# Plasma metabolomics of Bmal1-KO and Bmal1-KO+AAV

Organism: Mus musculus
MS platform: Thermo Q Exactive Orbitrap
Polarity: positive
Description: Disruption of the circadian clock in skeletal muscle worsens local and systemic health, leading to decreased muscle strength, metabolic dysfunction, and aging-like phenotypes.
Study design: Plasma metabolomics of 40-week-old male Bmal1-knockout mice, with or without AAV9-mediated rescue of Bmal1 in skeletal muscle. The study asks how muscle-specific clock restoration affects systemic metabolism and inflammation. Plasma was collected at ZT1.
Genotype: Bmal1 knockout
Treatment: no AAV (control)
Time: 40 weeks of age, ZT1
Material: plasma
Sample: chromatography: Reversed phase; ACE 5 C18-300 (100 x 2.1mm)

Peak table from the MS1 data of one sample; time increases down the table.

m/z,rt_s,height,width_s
949.623,815,1.1e5,2
476.274,815,1.8e5,3
267.136,815,8.6e4,2
396.330,816,8.8e4,3
378.211,816,8.5e4,3
480.307,816,4.0e5,3
119.090,816,1.6e5,22
81.521,817,1.9e5,5
101.071,817,1.7e5,24
269.209,817,1.0e5,6
528.307,818,2.2e5,3
247.226,818,1.2e5,3
240.231,818,8.7e4,8
584.310,819,1.5e5,4
292.654,819,2.4e5,4
211.169,819,2.3e5,5
804.549,819,1.2e5,21
279.231,820,6.4e5,3
81.521,820,1.8e5,5
352.305,820,1.4e5,3
125.071,820,1.3e5,22
140.068,821,8.1e5,6
124.087,821,5.2e5,5
156.042,821,1.5e5,5
149.023,821,4.0e5,4
279.158,821,3.0e5,3
167.033,821,2.3e5,3
182.985,822,1.3e5,22
337.103,822,1.3e5,2
105.110,822,1.1e5,7
89.507,822,9.8e4,9
586.309,822,8.6e4,2
149.059,822,2.0e5,3
197.189,822,1.6e5,4
308.279,822,1.0e5,3
291.252,822,9.9e4,2
225.148,822,9.3e4,3
110.522,823,9.3e4,24
765.983,823,1.2e5,1
90.526,824,3.9e5,2
